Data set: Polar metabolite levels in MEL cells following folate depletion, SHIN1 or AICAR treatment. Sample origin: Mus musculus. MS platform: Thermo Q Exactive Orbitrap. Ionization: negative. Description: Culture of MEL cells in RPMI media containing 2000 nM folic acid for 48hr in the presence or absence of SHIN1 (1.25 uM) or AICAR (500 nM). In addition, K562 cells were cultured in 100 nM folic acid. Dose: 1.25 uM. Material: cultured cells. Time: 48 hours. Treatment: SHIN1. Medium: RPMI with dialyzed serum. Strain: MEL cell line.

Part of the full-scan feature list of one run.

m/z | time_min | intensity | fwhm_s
117.019 | 10.96 | 1.5e6 | 9
146.993 | 10.96 | 1.0e6 | 14
437.018 | 11.04 | 3.1e6 | 25
89.024 | 11.04 | 1.6e6 | 39
207.024 | 11.04 | 1.3e6 | 14
423.052 | 11.04 | 1.1e6 | 37
135.030 | 11.08 | 6.5e8 | 18
207.014 | 11.08 | 1.8e8 | 16
136.033 | 11.08 | 2.9e7 | 18
415.036 | 11.08 | 7.5e6 | 21
285.049 | 11.08 | 2.6e6 | 16
438.981 | 11.08 | 2.5e6 | 11
88.988 | 11.08 | 2.0e6 | 14
647.005 | 11.08 | 1.9e6 | 14
228.996 | 11.08 | 1.5e6 | 43
392.025 | 11.08 | 1.5e6 | 16
493.070 | 11.08 | 1.5e6 | 14
72.993 | 11.08 | 1.2e6 | 16
89.006 | 11.08 | 1.0e6 | 16
423.022 | 11.12 | 1.9e8 | 34
422.026 | 11.12 | 4.7e7 | 34
527.956 | 11.12 | 5.6e6 | 16
735.981 | 11.12 | 3.5e6 | 14
184.001 | 11.12 | 3.1e6 | 14
456.992 | 11.12 | 2.9e6 | 23
367.486 | 11.12 | 1.4e6 | 14
534.969 | 11.12 | 1.1e6 | 18
505.987 | 11.13 | 2.0e7 | 13
263.474 | 11.15 | 7.0e6 | 16
565.048 | 11.15 | 5.3e6 | 14
426.020 | 11.15 | 1.6e6 | 11
128.035 | 11.15 | 1.5e6 | 57
176.020 | 11.19 | 1.2e7 | 14
104.035 | 11.19 | 9.0e6 | 11
308.978 | 11.19 | 1.6e6 | 14
87.009 | 11.19 | 1.3e6 | 27
132.030 | 11.19 | 1.2e6 | 11
94.980 | 11.31 | 6.0e6 | 69
134.047 | 11.31 | 1.9e6 | 25
163.024 | 11.31 | 1.5e6 | 32
259.022 | 11.38 | 1.5e6 | 14
425.080 | 11.42 | 1.8e6 | 14
184.985 | 11.46 | 5.2e6 | 14
118.998 | 11.53 | 2.9e7 | 14
335.006 | 11.53 | 2.2e7 | 14
334.010 | 11.53 | 5.8e6 | 14
351.037 | 11.53 | 2.2e6 | 43
75.009 | 11.53 | 2.1e6 | 11
246.990 | 11.53 | 2.0e6 | 11
338.066 | 11.73 | 4.3e6 | 14
88.988 | 11.73 | 2.4e6 | 9
374.997 | 11.76 | 1.2e6 | 9
166.975 | 11.84 | 4.2e6 | 14
165.040 | 11.84 | 3.5e6 | 16
209.030 | 11.84 | 3.0e6 | 16
313.003 | 11.84 | 1.8e6 | 14
336.057 | 11.84 | 1.5e6 | 25
158.009 | 11.84 | 1.2e6 | 14
88.988 | 11.92 | 4.9e7 | 14
148.954 | 11.92 | 1.8e6 | 11
298.916 | 11.92 | 1.5e6 | 11
306.066 | 11.92 | 1.0e6 | 14
611.146 | 11.96 | 2.8e7 | 14
305.068 | 11.96 | 1.6e7 | 11
220.939 | 11.96 | 9.2e6 | 11
210.972 | 11.96 | 3.5e6 | 14
617.153 | 11.96 | 2.1e6 | 11
270.938 | 11.96 | 1.4e6 | 16
308.072 | 11.96 | 1.1e6 | 14
288.949 | 11.99 | 2.5e6 | 16
128.035 | 11.99 | 1.0e6 | 23
103.003 | 11.99 | 1.0e6 | 14
423.022 | 12.07 | 2.0e6 | 9
204.999 | 12.07 | 1.2e6 | 16
96.960 | 12.11 | 3.1e6 | 9
194.927 | 12.15 | 2.2e6 | 9
174.040 | 12.15 | 1.6e6 | 16
504.929 | 12.17 | 6.6e6 | 13
482.960 | 12.19 | 1.7e7 | 14
251.961 | 12.19 | 5.5e6 | 14
402.995 | 12.19 | 1.2e6 | 14
493.945 | 12.19 | 1.1e6 | 12
191.019 | 12.22 | 6.9e7 | 21
338.988 | 12.22 | 8.5e6 | 16
173.009 | 12.22 | 5.5e6 | 14
111.009 | 12.22 | 4.5e6 | 19
129.019 | 12.22 | 2.6e6 | 14
290.967 | 12.22 | 1.8e6 | 14
351.037 | 12.22 | 9.9e5 | 9
294.993 | 12.26 | 2.7e6 | 23
372.970 | 12.34 | 2.2e6 | 21
354.061 | 12.46 | 5.0e6 | 12
481.977 | 12.46 | 3.8e6 | 14
251.469 | 12.46 | 2.4e6 | 16
319.030 | 12.46 | 1.7e6 | 28
503.945 | 12.46 | 1.1e6 | 13
94.980 | 12.49 | 4.5e6 | 14
337.041 | 12.49 | 1.1e6 | 14
390.068 | 12.65 | 1.1e7 | 16
94.980 | 12.77 | 4.7e6 | 23
304.031 | 12.77 | 1.3e6 | 16
388.944 | 12.81 | 1.4e6 | 27
344.026 | 12.84 | 7.5e6 | 16
304.060 | 12.88 | 2.1e6 | 14
116.983 | 13.00 | 5.8e6 | 19
334.041 | 13.00 | 3.0e6 | 21
320.026 | 13.09 | 2.5e6 | 14
94.980 | 13.11 | 4.5e6 | 16
423.022 | 13.11 | 2.3e6 | 6
105.019 | 13.11 | 1.9e6 | 74
351.037 | 13.11 | 1.7e6 | 6
207.014 | 13.11 | 1.5e6 | 7
186.004 | 13.11 | 1.0e6 | 6
521.983 | 13.14 | 1.9e6 | 13
543.951 | 13.14 | 1.4e6 | 13
94.980 | 13.26 | 4.0e6 | 7
347.025 | 13.36 | 2.4e6 | 16
94.980 | 13.41 | 4.4e6 | 7
127.004 | 13.61 | 2.2e6 | 13
94.981 | 13.71 | 3.9e6 | 7
105.019 | 13.76 | 1.0e6 | 31
172.958 | 13.88 | 1.6e6 | 237
173.104 | 13.90 | 7.1e6 | 19
131.082 | 13.90 | 1.0e6 | 19
94.980 | 13.95 | 4.6e6 | 27
183.112 | 13.95 | 1.8e6 | 18
94.980 | 14.32 | 4.0e6 | 21
299.004 | 14.69 | 2.7e6 | 19
194.906 | 14.69 | 1.4e6 | 100
94.980 | 14.84 | 4.0e6 | 30
94.980 | 15.67 | 3.9e6 | 42
94.980 | 16.52 | 3.6e6 | 30
94.980 | 16.67 | 3.5e6 | 17
94.980 | 17.02 | 3.4e6 | 24
100.985 | 17.42 | 2.2e6 | 9
94.980 | 17.52 | 3.3e6 | 37
100.985 | 17.80 | 2.3e7 | 16
162.960 | 17.85 | 5.3e7 | 28
206.949 | 17.85 | 1.4e7 | 30
166.957 | 17.85 | 9.7e6 | 30
184.968 | 17.85 | 7.8e6 | 34
312.914 | 17.85 | 7.3e6 | 24
559.814 | 17.85 | 4.6e6 | 17
144.975 | 17.85 | 4.2e6 | 16
579.810 | 17.85 | 4.1e6 | 17
314.899 | 17.85 | 3.0e6 | 21
401.870 | 17.85 | 2.9e6 | 21
80.012 | 17.85 | 1.9e6 | 20
844.725 | 17.85 | 1.4e6 | 17
897.706 | 17.85 | 1.3e6 | 16
368.884 | 17.85 | 1.2e6 | 18
230.935 | 17.85 | 9.9e5 | 24
145.983 | 17.85 | 9.8e5 | 27
738.758 | 17.88 | 3.5e6 | 17
453.849 | 17.88 | 2.2e6 | 18
401.369 | 17.88 | 2.2e6 | 18
348.387 | 17.88 | 2.0e6 | 20
877.710 | 17.88 | 1.2e6 | 17
272.921 | 17.88 | 1.1e6 | 26
480.852 | 17.88 | 1.0e6 | 20
294.903 | 17.90 | 3.9e7 | 24
122.967 | 17.90 | 3.5e7 | 30
140.978 | 17.90 | 1.2e7 | 34
771.745 | 17.90 | 2.6e6 | 17
96.988 | 17.90 | 1.8e6 | 30
228.931 | 17.92 | 7.2e7 | 26
400.867 | 17.92 | 6.1e7 | 21
334.896 | 17.92 | 5.3e7 | 23
188.939 | 17.92 | 5.0e7 | 28
367.881 | 17.92 | 2.5e7 | 20
347.885 | 17.92 | 2.2e7 | 21
440.860 | 17.92 | 2.2e7 | 21
268.924 | 17.92 | 1.7e7 | 26
612.797 | 17.92 | 1.5e7 | 18
506.831 | 17.92 | 1.2e7 | 21
824.727 | 17.92 | 8.5e6 | 18
546.823 | 17.92 | 7.5e6 | 21
718.762 | 17.92 | 5.9e6 | 17
665.779 | 17.92 | 5.2e6 | 17
632.793 | 17.92 | 5.0e6 | 17
685.777 | 17.92 | 4.4e6 | 17
930.691 | 17.92 | 3.9e6 | 17
368.383 | 17.92 | 2.3e6 | 18
791.741 | 17.92 | 2.2e6 | 16
526.827 | 17.92 | 1.6e6 | 17
484.849 | 17.92 | 1.2e6 | 20
732.093 | 17.92 | 9.8e5 | 14
693.764 | 17.97 | 1.3e6 | 13
587.797 | 17.97 | 1.2e6 | 14
746.745 | 17.97 | 1.0e6 | 14
673.768 | 17.99 | 1.8e6 | 11
620.784 | 17.99 | 1.7e6 | 13
726.749 | 17.99 | 1.3e6 | 13
567.801 | 17.99 | 1.2e6 | 14
116.959 | 18.02 | 2.1e6 | 7
640.780 | 18.02 | 1.4e6 | 13
408.854 | 18.04 | 6.0e6 | 14
840.703 | 18.04 | 1.9e6 | 13
342.883 | 18.04 | 1.6e6 | 16
355.872 | 18.06 | 4.7e6 | 14
375.868 | 18.06 | 4.6e6 | 14
522.805 | 18.06 | 3.5e6 | 14
628.771 | 18.06 | 3.5e6 | 13
562.799 | 18.06 | 2.0e6 | 14
734.736 | 18.06 | 1.4e6 | 11
456.834 | 18.09 | 5.2e6 | 16
416.841 | 18.11 | 1.1e7 | 13
383.855 | 18.11 | 1.6e6 | 9
350.870 | 18.14 | 1.0e7 | 14
363.859 | 18.14 | 1.9e6 | 10
284.898 | 18.14 | 1.5e6 | 16
644.745 | 18.14 | 1.3e6 | 11
578.772 | 18.14 | 1.1e6 | 11
310.877 | 18.16 | 1.1e7 | 14
538.779 | 18.16 | 2.0e6 | 10
424.828 | 18.16 | 1.8e6 | 10
204.913 | 18.18 | 2.3e7 | 16
244.905 | 18.18 | 1.7e7 | 16
432.815 | 18.18 | 5.8e6 | 10
366.844 | 18.18 | 5.6e6 | 11
178.934 | 18.18 | 4.5e6 | 16
472.808 | 18.18 | 2.8e6 | 10
660.719 | 18.18 | 1.0e6 | 9
488.781 | 18.21 | 1.7e6 | 10
554.754 | 18.21 | 1.4e6 | 10
138.941 | 18.23 | 1.0e7 | 17
326.851 | 18.23 | 7.3e6 | 13
448.789 | 18.23 | 3.2e6 | 10
94.980 | 18.23 | 2.8e6 | 49
260.879 | 18.25 | 1.0e7 | 14
182.931 | 18.25 | 4.3e6 | 17
382.818 | 18.25 | 3.4e6 | 11
156.952 | 18.25 | 2.2e6 | 19
200.941 | 18.25 | 1.8e6 | 20
504.755 | 18.25 | 1.0e6 | 11
342.825 | 18.28 | 4.8e6 | 13
72.970 | 18.28 | 4.0e6 | 10
464.763 | 18.28 | 2.1e6 | 10
220.887 | 18.30 | 1.8e7 | 17
398.792 | 18.30 | 2.0e6 | 13
139.975 | 18.30 | 1.4e6 | 9
480.737 | 18.33 | 1.2e6 | 13
320.843 | 18.33 | 1.2e6 | 16
276.853 | 18.35 | 5.8e6 | 17
72.970 | 18.35 | 4.6e6 | 12
358.799 | 18.35 | 3.0e6 | 16
414.765 | 18.37 | 1.1e6 | 16
116.959 | 18.40 | 2.0e7 | 28
160.949 | 18.40 | 6.8e6 | 28
236.861 | 18.42 | 1.1e7 | 17
198.905 | 18.42 | 3.8e6 | 22
154.915 | 18.42 | 3.7e6 | 22
292.827 | 18.42 | 2.5e6 | 16
336.817 | 18.42 | 1.6e6 | 16
374.773 | 18.42 | 1.2e6 | 15
139.975 | 18.45 | 1.9e6 | 15
95.986 | 18.47 | 2.5e6 | 19
72.970 | 18.54 | 3.7e6 | 16
135.030 | 18.77 | 1.9e6 | 18
100.985 | 18.77 | 1.5e6 | 36
94.980 | 19.00 | 2.5e6 | 35
94.980 | 19.92 | 2.6e6 | 33
94.981 | 20.02 | 2.6e6 | 6
94.981 | 20.57 | 2.4e6 | 9
94.980 | 20.95 | 2.6e6 | 12
